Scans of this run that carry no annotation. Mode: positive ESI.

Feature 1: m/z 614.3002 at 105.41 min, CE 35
**ABUNDANT** 523.702; 568.743; 586.438; 595.961; 596.955; 598.946; 601.194; 603.632; 604.728; 607.459
**LESS ABUNDANT** 364.039; 394.260; 401.937; 456.326; 485.863; 487.056; 522.785; 538.906; 541.256; 541.856; 550.819; 552.442; 565.950; 584.346; 585.535; 587.753; 591.125; 592.240; 600.081; 602.547; 609.859
**LOW ABUNDANCE** 407.290; 527.589; 558.100; 569.511; 595.158

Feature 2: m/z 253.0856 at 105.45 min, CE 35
**ABUNDANT** 151.052; 225.178; 234.827
**LESS ABUNDANT** 129.063; 207.083; 209.116; 212.073; 224.152; 235.924; 237.029; 238.155
**LOW ABUNDANCE** 104.956; 130.044; 145.023; 152.097; 167.094; 169.120; 174.988; 185.024; 197.111; 210.033; 220.752; 226.187; 251.243

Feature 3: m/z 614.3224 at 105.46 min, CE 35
**ABUNDANT** 523.828; 572.539; 595.688; 596.613
**LESS ABUNDANT** 465.385; 478.905; 501.039; 524.976; 533.762; 539.728; 541.358; 552.901; 568.040; 570.916; 571.736; 573.983; 575.412; 584.677; 586.268; 590.010; 593.658; 598.074; 599.047; 600.036; 604.544; 608.837
**LOW ABUNDANCE** 477.870; 522.462; 582.728; 591.956

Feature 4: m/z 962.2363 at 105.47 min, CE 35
**ABUNDANT** 595.105; 857.503; 859.661; 887.621; 889.608; 893.025; 897.646; 915.529; 924.238; 925.706; 932.557; 945.059; 946.406
**LESS ABUNDANT** 888.654

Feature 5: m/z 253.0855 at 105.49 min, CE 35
**ABUNDANT** 151.085; 209.082; 225.100; 234.868
**LESS ABUNDANT** 207.016; 210.168; 212.039; 224.253; 235.981; 237.075; 238.009
**LOW ABUNDANCE** 102.941; 129.117; 145.064; 152.001; 165.059; 169.064; 211.118; 222.200; 222.994; 225.920; 238.863

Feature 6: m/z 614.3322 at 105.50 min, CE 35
**ABUNDANT** 523.820; 541.753; 567.880; 570.744; 578.662; 583.778; 585.673; 595.835; 596.680; 600.444; 602.523; 604.622
**LESS ABUNDANT** 415.743; 449.260; 479.058; 497.954; 499.893; 501.353; 528.298; 549.936; 552.835; 558.669; 559.756; 569.072; 569.720; 572.422; 573.891; 576.689; 577.764; 579.860; 587.289; 590.582; 593.184; 599.341
**LOW ABUNDANCE** 522.789; 524.897

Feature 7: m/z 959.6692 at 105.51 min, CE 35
**ABUNDANT** 870.560; 877.824; 915.496; 928.630; 931.463; 941.473; 952.367
**LESS ABUNDANT** 830.635; 868.610; 885.690; 894.641

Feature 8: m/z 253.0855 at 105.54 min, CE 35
**ABUNDANT** 151.030; 225.104; 234.868
**LESS ABUNDANT** 197.060; 207.085; 209.110; 210.146; 211.074; 224.229; 226.005; 235.908; 238.043; 244.214
**LOW ABUNDANCE** 105.100; 129.106; 133.089; 145.054; 157.048; 167.136; 168.931; 175.060; 185.024; 211.901; 222.983; 239.153

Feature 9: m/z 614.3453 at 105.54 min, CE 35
**ABUNDANT** 523.701; 524.917; 526.983; 554.604; 568.196; 573.826; 595.846; 596.639
**LESS ABUNDANT** 282.195; 452.379; 479.922; 511.721; 520.548; 522.030; 534.767; 538.079; 538.893; 540.772; 541.596; 550.796; 552.517; 556.911; 568.937; 570.688; 571.775; 572.741; 585.581; 586.718; 587.862; 591.976; 598.649; 600.191
**LOW ABUNDANCE** 467.475; 468.146; 512.714; 584.720

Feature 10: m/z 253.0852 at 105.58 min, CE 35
**ABUNDANT** 150.961; 225.132; 234.855
**LESS ABUNDANT** 133.033; 144.976; 169.005; 183.236; 192.921; 197.231; 207.056; 209.086; 210.184; 235.842; 238.030
**LOW ABUNDANCE** 128.964; 141.162; 146.957; 152.083; 163.194; 211.016; 220.900; 224.054; 226.162; 233.046; 239.867; 251.041

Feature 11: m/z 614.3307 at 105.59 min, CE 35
**ABUNDANT** 439.799; 523.758; 541.593; 552.826; 557.150; 570.564; 595.473; 596.618; 600.326; 605.002
**LESS ABUNDANT** 493.150; 495.760; 501.451; 507.170; 516.491; 524.742; 530.734; 540.071; 540.716; 543.560; 545.960; 551.957; 553.608; 555.935; 563.077; 565.979; 567.926; 568.642; 572.756; 578.922; 580.635; 587.713; 588.696; 590.532; 607.322
**LOW ABUNDANCE** 469.551

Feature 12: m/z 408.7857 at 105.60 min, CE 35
**ABUNDANT** 318.930; 364.201
**LESS ABUNDANT** 350.853; 390.787
**LOW ABUNDANCE** 320.015; 347.141; 350.247; 362.141; 365.196; 368.069; 368.904; 391.860; 394.007; 399.461; 400.270

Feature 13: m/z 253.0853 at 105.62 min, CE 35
**ABUNDANT** 151.006; 225.163; 234.836
**LESS ABUNDANT** 133.033; 207.018; 208.975; 210.122; 226.029; 235.948; 236.961; 238.117; 243.818
**LOW ABUNDANCE** 129.019; 156.985; 164.933; 184.926; 194.932; 196.067; 197.162; 198.227; 199.199; 211.966; 220.922; 223.245; 241.210

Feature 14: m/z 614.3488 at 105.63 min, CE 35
**ABUNDANT** 523.949; 539.733; 567.767; 569.031; 569.891; 595.673; 596.732; 600.704; 601.504; 604.661; 605.280
**LESS ABUNDANT** 343.941; 381.060; 394.213; 521.380; 525.074; 525.874; 534.844; 541.615; 550.732; 552.466; 553.140; 553.885; 557.379; 585.729; 587.624; 588.533; 602.994
**LOW ABUNDANCE** 420.117; 586.924

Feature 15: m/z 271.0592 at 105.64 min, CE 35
**ABUNDANT** 153.069; 242.959; 252.926
**LESS ABUNDANT** 225.102; 227.014; 228.911; 229.944; 239.752; 240.947; 248.020; 254.082; 255.078; 261.770
**LOW ABUNDANCE** 149.109; 161.067; 170.940; 175.029; 178.069; 187.142; 196.991; 201.191; 207.137; 231.007; 247.192; 248.970; 256.151; 262.992

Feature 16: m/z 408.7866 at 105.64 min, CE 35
**ABUNDANT** 318.918; 364.137
**LESS ABUNDANT** 365.236; 390.803; 391.666
**LOW ABUNDANCE** 349.955; 350.736; 352.223; 362.268; 362.952; 399.256; 399.947

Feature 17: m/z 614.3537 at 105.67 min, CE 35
**ABUNDANT** 271.905; 291.051; 523.836; 569.415; 586.200; 586.825; 590.333; 592.769; 595.175; 598.774; 600.462; 604.233; 605.003
**LESS ABUNDANT** 406.039; 476.961; 515.417; 524.470; 540.583; 541.933; 549.677; 552.782; 566.513; 572.826; 574.208; 578.092; 581.798; 596.431

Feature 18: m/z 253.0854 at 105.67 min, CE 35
**ABUNDANT** 150.983; 209.038; 225.192; 234.960; 244.139
**LESS ABUNDANT** 128.999; 144.988; 183.187; 197.070; 207.042; 210.086; 223.203; 224.080; 235.816; 237.878
**LOW ABUNDANCE** 105.081; 107.004; 131.078; 133.094; 152.032; 178.952; 195.896; 212.107; 220.980; 222.005; 226.126; 232.866; 251.188

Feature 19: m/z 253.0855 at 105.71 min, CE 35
**ABUNDANT** 150.985; 225.120; 234.897
**LESS ABUNDANT** 208.953; 224.224; 226.141; 238.301
**LOW ABUNDANCE** 129.093; 132.914; 197.126; 207.031; 210.016; 236.051; 237.096; 251.028

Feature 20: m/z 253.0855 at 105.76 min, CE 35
**ABUNDANT** 150.969; 209.183; 225.037; 234.836
**LESS ABUNDANT** 144.956; 197.115; 207.069; 210.212; 224.058; 226.074; 235.871; 238.097; 239.033
**LOW ABUNDANCE** 104.930; 129.051; 129.994; 152.043; 194.062; 195.845; 207.980; 211.119; 250.996

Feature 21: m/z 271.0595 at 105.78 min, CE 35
**ABUNDANT** 242.991; 252.852
**LESS ABUNDANT** 153.046; 213.144; 225.180; 226.823; 227.979; 229.123; 239.878; 257.793; 259.102; 261.993
**LOW ABUNDANCE** 119.080; 128.909; 173.052; 180.954; 183.034; 198.788; 203.061; 212.148; 216.917; 229.892; 230.873; 250.867; 256.174

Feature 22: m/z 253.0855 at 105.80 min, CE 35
**ABUNDANT** 151.046; 208.959; 225.112; 234.848
**LESS ABUNDANT** 206.953; 210.063; 223.935; 235.901; 238.287; 243.812
**LOW ABUNDANCE** 145.127; 152.032; 166.216; 169.103; 180.999; 194.881; 197.068; 211.141; 212.227; 221.030; 226.157; 230.899; 248.879; 251.010

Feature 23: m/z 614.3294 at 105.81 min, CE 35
**ABUNDANT** 458.307; 523.804; 524.811; 541.661; 595.702; 608.375; 608.993
**LESS ABUNDANT** 374.052; 451.737; 516.783; 525.866; 527.650; 534.606; 548.318; 554.044; 567.399; 572.759; 584.120; 586.734; 591.228; 591.885; 596.835; 598.298; 599.811

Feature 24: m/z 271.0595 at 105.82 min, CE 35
**ABUNDANT** 252.940
**LESS ABUNDANT** 145.036; 152.846; 186.014; 211.057; 215.067; 226.976; 228.888; 240.014; 241.035; 243.082; 245.034; 251.135
**LOW ABUNDANCE** 116.910; 162.927; 230.116; 232.968; 242.000; 243.866

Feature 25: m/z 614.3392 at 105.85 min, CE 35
**ABUNDANT** 266.319; 523.696; 524.933; 541.278; 549.427; 551.725; 558.721; 567.571; 568.746; 569.708; 570.467; 572.732; 583.148; 595.825; 596.865; 600.059; 600.737; 602.121; 606.120
**LESS ABUNDANT** 237.209; 456.778; 525.650; 576.918; 586.067; 599.114; 603.885

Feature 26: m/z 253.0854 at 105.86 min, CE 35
**ABUNDANT** 151.022; 209.082; 225.072; 234.906; 243.893
**LESS ABUNDANT** 105.059; 122.994; 168.918; 176.826; 196.988; 197.765; 207.008; 210.146; 224.145; 226.184; 236.911; 238.090
**LOW ABUNDANCE** 145.017; 156.832; 162.813; 181.214; 185.175; 192.994; 196.033; 211.130; 211.861; 220.773; 228.900; 235.899; 250.749

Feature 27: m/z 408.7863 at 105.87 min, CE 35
**ABUNDANT** 318.923; 364.133
**LESS ABUNDANT** 350.815; 365.262; 390.773; 400.224
**LOW ABUNDANCE** 346.790; 381.396; 383.830; 395.277

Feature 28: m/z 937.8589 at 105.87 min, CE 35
**ABUNDANT** 449.065; 617.176; 685.722; 847.587; 893.791; 912.135; 919.662

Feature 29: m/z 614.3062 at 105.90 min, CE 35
**ABUNDANT** 524.782; 541.809; 568.602; 593.372; 595.713; 598.910; 605.261; 606.849; 611.184
**LESS ABUNDANT** 425.286; 486.892; 488.744; 502.862; 523.841; 538.483; 549.614; 552.678; 553.807; 569.750; 570.518; 572.675; 583.754; 585.719; 586.781; 596.593; 600.836; 604.602
**LOW ABUNDANCE** 565.940; 581.401; 601.642

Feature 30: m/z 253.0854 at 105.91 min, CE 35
**ABUNDANT** 151.061; 209.015; 225.159; 234.978
**LESS ABUNDANT** 129.152; 163.041; 197.005; 198.171; 222.221; 236.008; 238.103
**LOW ABUNDANCE** 135.160; 157.091; 171.133; 175.085; 183.061; 206.895; 210.001; 211.163; 221.052; 224.049; 226.040; 227.983; 237.108; 240.895; 250.814

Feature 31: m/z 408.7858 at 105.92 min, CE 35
**ABUNDANT** 318.817; 364.108
**LESS ABUNDANT** 365.222; 390.801
**LOW ABUNDANCE** 347.947; 350.852; 352.095; 391.818

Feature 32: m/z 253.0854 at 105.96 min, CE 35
**ABUNDANT** 151.016; 208.927; 225.067; 234.836; 236.012
**LESS ABUNDANT** 197.082; 210.983; 217.264; 237.766
**LOW ABUNDANCE** 117.074; 119.911; 128.981; 132.888; 145.144; 152.059; 169.930; 180.941; 199.022; 207.014; 244.227

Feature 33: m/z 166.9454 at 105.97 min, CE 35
**ABUNDANT** 148.916

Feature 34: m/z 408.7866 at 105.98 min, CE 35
**ABUNDANT** 318.804; 364.090
**LESS ABUNDANT** 365.237; 390.870
**LOW ABUNDANCE** 350.905; 373.025; 391.742

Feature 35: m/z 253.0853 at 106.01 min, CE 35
**ABUNDANT** 150.943; 209.022; 225.190; 234.823
**LESS ABUNDANT** 155.143; 210.073; 211.025; 223.838; 226.128; 232.887; 236.051; 243.971
**LOW ABUNDANCE** 128.978; 131.004; 145.049; 169.081; 170.095; 197.855; 212.025; 220.896; 226.860

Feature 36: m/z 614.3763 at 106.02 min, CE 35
**ABUNDANT** 522.999; 523.815; 533.709; 586.958; 588.551; 592.280; 597.801; 599.052; 599.678; 604.769
**LESS ABUNDANT** 249.057; 507.056; 541.640; 553.888; 566.456; 590.755

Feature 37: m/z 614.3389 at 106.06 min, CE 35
**ABUNDANT** 483.956; 523.694; 540.681; 541.605; 567.669; 568.807; 570.451; 604.412
**LESS ABUNDANT** 507.293; 595.775; 596.778; 600.341

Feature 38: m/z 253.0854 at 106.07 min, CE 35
**ABUNDANT** 151.113; 209.072; 224.999; 234.913
**LESS ABUNDANT** 141.142; 152.103; 197.072; 210.074; 226.130; 231.188; 238.234; 239.921
**LOW ABUNDANCE** 134.064; 148.891; 169.207; 179.895; 181.154; 206.953; 212.101; 223.154; 226.889; 239.216; 244.960

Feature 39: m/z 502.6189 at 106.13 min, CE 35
**ABUNDANT** 309.216; 364.308; 375.666; 397.767; 399.738; 414.030; 425.823; 429.076; 429.910; 430.750; 437.938; 440.914; 457.101; 458.818; 459.839; 461.427; 473.986; 475.432; 477.402; 478.917; 485.302; 487.234; 493.163
**LESS ABUNDANT** 333.820; 484.092

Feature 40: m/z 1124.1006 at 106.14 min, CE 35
**ABUNDANT** 1074.638

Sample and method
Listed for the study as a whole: Petroselinum crispum, blank sample
Acquired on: LTQ-FT (Thermo Fisher Scientific)
Sample: treatment: cultivation shelf grown, 34S labeled; tissue: root; cultivar: Paramount; organism: Petroselinum crispum
Project: LC-MS analysis of parsley
Accession: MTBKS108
